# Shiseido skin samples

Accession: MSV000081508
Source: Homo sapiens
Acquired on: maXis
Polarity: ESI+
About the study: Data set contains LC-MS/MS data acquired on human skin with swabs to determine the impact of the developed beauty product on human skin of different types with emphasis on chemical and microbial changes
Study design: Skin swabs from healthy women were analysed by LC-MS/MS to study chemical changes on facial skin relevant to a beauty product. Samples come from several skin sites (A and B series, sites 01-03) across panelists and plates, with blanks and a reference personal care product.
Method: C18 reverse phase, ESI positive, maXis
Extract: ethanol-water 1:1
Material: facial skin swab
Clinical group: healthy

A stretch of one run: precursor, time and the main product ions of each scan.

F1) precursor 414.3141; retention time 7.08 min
strong (>30%): 130.049 148.058 414.316
medium (5-30%): 83.082 85.049 222.135 259.161 267.268 267.315 295.979 325.213 333.229
weak (<5%): 111.121 123.119 130.111 137.130 213.037 314.213 315.216 383.122

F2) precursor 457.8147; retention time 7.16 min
strong (>30%): 99.117 113.128 134.088 139.148 141.162 177.112 183.081 206.099 218.102 233.064 239.150 277.101 293.318 303.292 333.187 351.238 351.709 354.304 371.198 421.205 443.299 449.309 449.811 455.337 457.821
medium (5-30%): 133.086 197.230 283.171

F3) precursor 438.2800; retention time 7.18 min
strong (>30%): 438.286
medium (5-30%): 144.073 305.245 397.360 435.793 436.274
weak (<5%): 89.065 121.100 141.173 199.093 207.053 221.157 251.082 251.907 263.885 267.170 269.181 273.169 309.066 311.242 312.185 313.250 339.159 370.718 389.229 417.239 419.240 427.748

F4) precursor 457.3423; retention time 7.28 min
strong (>30%): 457.348
medium (5-30%): 455.337
weak (<5%): 107.084 157.098 281.695 311.252 322.873 362.823 367.811 391.022 412.801 416.783 432.336 436.222 453.766 455.169 455.276 455.786

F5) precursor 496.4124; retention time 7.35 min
strong (>30%): 479.391 496.419
medium (5-30%): 99.110 133.089 134.087 196.080 205.091 221.116 239.151 266.174 283.175 309.277 329.303 435.381 480.395 494.266
weak (<5%): 207.048 256.872 266.944 285.278 392.345 479.451 493.298 494.378

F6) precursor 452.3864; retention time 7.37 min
strong (>30%): 89.059 173.077 182.916 222.017 239.153 241.259 309.333 310.141 335.189 341.202 407.226 415.365 416.338 434.357 435.373 435.528 436.369 437.328 444.824
medium (5-30%): 341.271 351.217 432.779 435.489

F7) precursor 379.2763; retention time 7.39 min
strong (>30%): 172.855 187.030 259.775 260.829 262.132 305.124 359.236 376.004 377.319
medium (5-30%): 221.866

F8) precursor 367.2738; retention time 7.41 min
strong (>30%): 98.985 154.995 159.124 162.048 293.147 305.235 332.859 351.286 365.280

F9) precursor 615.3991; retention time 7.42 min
strong (>30%): 615.408
medium (5-30%): 309.274 310.280 612.404 613.426
weak (<5%): 190.045 219.107 233.068 238.863 261.033 262.874 272.264 273.144 277.091 291.201 309.217 311.303 321.122 427.103 428.144 453.729 465.260 471.287 483.258 489.051 539.778 562.638 582.857

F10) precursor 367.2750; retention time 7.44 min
strong (>30%): 97.100 207.217 281.178 343.177 367.277
medium (5-30%): 183.063 203.027 294.041 294.831 339.135 365.136

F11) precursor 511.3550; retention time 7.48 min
strong (>30%): 511.360
medium (5-30%): 87.044 117.092 133.084 151.080 168.099 191.170 226.220 235.011 243.939 266.148 298.060 312.296 339.169 371.249 379.145 387.228 405.290 433.938 448.751 457.124 474.232 488.714 491.281 495.286 508.441 509.307 509.650

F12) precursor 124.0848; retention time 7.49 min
strong (>30%): 124.085
medium (5-30%): 123.092 123.106 124.037

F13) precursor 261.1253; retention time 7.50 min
strong (>30%): 261.128
medium (5-30%): 149.018 164.989 202.896 219.122 238.919 243.923
weak (<5%): 203.021

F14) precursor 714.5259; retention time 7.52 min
strong (>30%): 283.262 714.534
medium (5-30%): 133.079 144.077 284.267 311.294 351.329 486.297 599.371 634.772 641.093 697.498
weak (<5%): 87.079 117.084 179.172 185.113 262.276 352.319 375.193 386.803 428.403 592.950 644.704 667.355

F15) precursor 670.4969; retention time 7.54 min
strong (>30%): 283.261
medium (5-30%): 284.267 653.495
weak (<5%): 133.081

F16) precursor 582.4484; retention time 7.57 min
strong (>30%): 283.261 284.264 582.456
medium (5-30%): 565.434 566.437

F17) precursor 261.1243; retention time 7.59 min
strong (>30%): 261.128
medium (5-30%): 165.157

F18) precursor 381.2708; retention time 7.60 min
strong (>30%): 381.273
weak (<5%): 148.961 263.080 280.975 291.256 302.282 331.211 334.864 344.786 346.800 362.832

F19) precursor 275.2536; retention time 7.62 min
strong (>30%): 257.252 258.251
medium (5-30%): 218.932 249.941 256.252 257.208

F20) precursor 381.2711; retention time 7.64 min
strong (>30%): 381.276
medium (5-30%): 158.957 215.249 289.252 363.312
weak (<5%): 174.192 214.250 218.227 302.034 335.322 346.786 363.227 379.283

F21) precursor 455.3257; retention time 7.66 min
strong (>30%): 453.320 455.331
medium (5-30%): 97.108 163.121 171.136 175.152 197.159 283.258 287.969 332.082 341.255 358.849 392.758 411.139 413.924 432.286 436.346 437.319 452.338 452.785

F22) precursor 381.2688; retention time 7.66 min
strong (>30%): 198.013 203.177 237.048 300.885 340.349 341.246 358.188 359.315 360.695 377.759 381.267
medium (5-30%): 279.834 319.273 379.284

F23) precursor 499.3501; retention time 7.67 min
strong (>30%): 189.113 210.114 239.152 271.043 289.838 309.279 311.300 323.861 377.290 406.772 417.240 434.792 439.318 457.373 479.390 496.325 497.264 497.346
medium (5-30%): 159.140 306.024 388.721 497.393

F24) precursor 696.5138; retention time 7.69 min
strong (>30%): 309.273 696.517
medium (5-30%): 147.104 160.024 177.114 199.089 217.048 240.172 263.153 303.233 311.291 312.294 327.193 343.327 349.200 427.869 453.756 499.200 508.209 528.903 628.425 630.763 639.414 641.926 679.497 680.678 693.928 694.452

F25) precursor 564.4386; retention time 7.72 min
strong (>30%): 309.277 547.420
medium (5-30%): 310.282 548.431
weak (<5%): 311.277

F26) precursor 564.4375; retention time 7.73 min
strong (>30%): 309.277 547.423
medium (5-30%): 133.085 195.181 221.135 265.249 283.261 310.279 315.235 409.859 485.379 548.424 562.395 564.445
weak (<5%): 147.099 311.276 549.425

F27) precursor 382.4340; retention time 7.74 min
strong (>30%): 382.438
medium (5-30%): 214.252 357.194 358.193
weak (<5%): 147.034 176.995 182.050 189.002 199.023 206.893 207.211 211.076 212.238 213.028 213.050 228.059 242.136 268.221 269.084 277.214 338.355 339.183 339.343 340.191 343.215 357.236 379.799 380.289

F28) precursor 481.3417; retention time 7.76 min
strong (>30%): 157.058 173.148 270.236 411.219 478.380 479.332
medium (5-30%): 250.214 253.143 269.053 380.979 399.764 417.723 439.230

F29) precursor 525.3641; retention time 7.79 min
strong (>30%): 125.136 254.144 271.207 421.166 509.384 517.100 523.363
medium (5-30%): 180.071 189.106 197.224 253.141 311.288 343.315 359.290 388.855 413.312 421.060 439.323 445.765 452.819 491.370 506.391 507.430 513.333 523.573

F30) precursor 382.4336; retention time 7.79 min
strong (>30%): 382.439
medium (5-30%): 214.254
weak (<5%): 162.136 198.187 205.010 209.074 338.336 339.180 340.214 344.810 380.284

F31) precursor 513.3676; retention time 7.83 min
strong (>30%): 513.372
medium (5-30%): 311.290
weak (<5%): 123.078 147.101 160.116 162.914 243.112 244.216 254.120 255.793 299.294 337.311 378.218 431.268 480.263 492.432 492.655 509.460 509.531 511.323

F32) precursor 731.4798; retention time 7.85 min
strong (>30%): 731.488
weak (<5%): 177.110 254.262 324.161 360.848 422.219 442.323 449.226 456.668 465.277 476.687 531.318 559.353 565.095 581.358 587.400 588.554 596.637 609.364 711.520 727.471 728.496 728.536 729.503 729.537 729.786 729.822 729.968

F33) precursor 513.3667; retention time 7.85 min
strong (>30%): 513.373
weak (<5%): 97.098 125.145 133.087 241.132 267.167 288.266 344.869 394.308 402.237 430.960 445.869 493.243 495.970 497.683 510.335 510.378 511.265 511.358 511.573

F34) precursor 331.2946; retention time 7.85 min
strong (>30%): 100.085 113.133 147.090 199.875 234.832 247.137 249.261 258.862 259.209 273.885 275.233 296.816 306.907 311.276 314.282 329.232 329.289

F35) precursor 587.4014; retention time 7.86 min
strong (>30%): 155.179 262.042 277.137 279.196 288.202 291.122 320.050 338.044 344.792 395.307 532.205 547.301 547.438 553.374 569.328 573.236 584.425 584.465 585.403
medium (5-30%): 239.146 270.239 387.201 495.742 513.159 528.785 528.909 530.286 530.420

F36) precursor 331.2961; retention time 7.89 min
strong (>30%): 247.107 266.195 266.965 309.902
medium (5-30%): 191.028

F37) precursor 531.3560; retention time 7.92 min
strong (>30%): 529.403
medium (5-30%): 127.048 162.989 195.100 251.117 321.191 336.283 349.311 438.821 447.315 491.872 507.497 528.425 529.311 529.451 529.769
weak (<5%): 470.865

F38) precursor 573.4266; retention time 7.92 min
strong (>30%): 573.432
medium (5-30%): 89.063 571.416
weak (<5%): 183.217 195.994 229.101 273.193 287.146 311.284 320.883 370.872 403.266 438.818 469.336 482.759 509.378 530.128 530.804 536.732 567.678 569.923 571.332 571.700

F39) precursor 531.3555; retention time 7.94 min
strong (>30%): 529.410
medium (5-30%): 123.118 195.102 199.142 224.145 229.138 251.120 337.273 338.272 451.964 464.960 476.698 512.247 525.093 525.987
weak (<5%): 243.126 311.290 311.310 339.284 485.334 512.677

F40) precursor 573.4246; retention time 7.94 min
strong (>30%): 85.064 171.133 221.140 251.163 257.134 285.288 405.377 476.043 527.985 529.502 537.309 570.701 571.415
medium (5-30%): 252.867 408.971 410.349 421.235 465.041 552.643 552.943 570.391 571.370 571.503

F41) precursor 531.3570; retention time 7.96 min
strong (>30%): 529.404 531.360
medium (5-30%): 131.105 155.099 161.091 167.107 229.137 251.127 268.159 277.142 311.297 332.770 337.269 408.757 411.333 528.365
weak (<5%): 191.179 366.905 413.707 447.707 529.057 529.683

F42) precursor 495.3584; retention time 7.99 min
strong (>30%): 133.104 242.843 273.215 311.302 323.773 379.248 420.822 461.363 477.327 492.396 493.127 493.348

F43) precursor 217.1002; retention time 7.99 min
strong (>30%): 217.104
medium (5-30%): 106.047 174.971

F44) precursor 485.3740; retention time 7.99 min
strong (>30%): 485.378
medium (5-30%): 135.113 216.916 218.089 295.082 318.011 336.040 339.286 350.890 358.131 362.823 450.823 467.344 483.310
weak (<5%): 121.061 385.774 444.824 453.722

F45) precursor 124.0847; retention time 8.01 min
strong (>30%): 124.086
medium (5-30%): 107.061

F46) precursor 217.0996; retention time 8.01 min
strong (>30%): 217.105
medium (5-30%): 216.159 217.187

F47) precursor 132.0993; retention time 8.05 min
strong (>30%): 87.100 112.017 117.962 129.010 132.100
medium (5-30%): 106.109 107.039

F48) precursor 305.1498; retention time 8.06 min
strong (>30%): 202.881 213.885 216.872 244.879 261.930 263.895 280.911 281.896 283.893 303.156
medium (5-30%): 252.816

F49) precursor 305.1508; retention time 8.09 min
strong (>30%): 107.970 256.879 267.951 278.028 303.148
medium (5-30%): 162.900 262.893 263.882

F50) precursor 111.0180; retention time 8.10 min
strong (>30%): 88.986 89.002 92.008 97.009 100.007 101.011 109.020
medium (5-30%): 106.011

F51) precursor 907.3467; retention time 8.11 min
strong (>30%): 196.864 233.108 269.249 309.166 361.045 377.239 398.824 431.086 460.127 558.347 765.549 827.135 869.075 873.590 886.909 903.808 904.002 905.623 905.738
medium (5-30%): 239.230 556.703 575.718 598.618 644.614 763.416 793.934 874.482 875.540
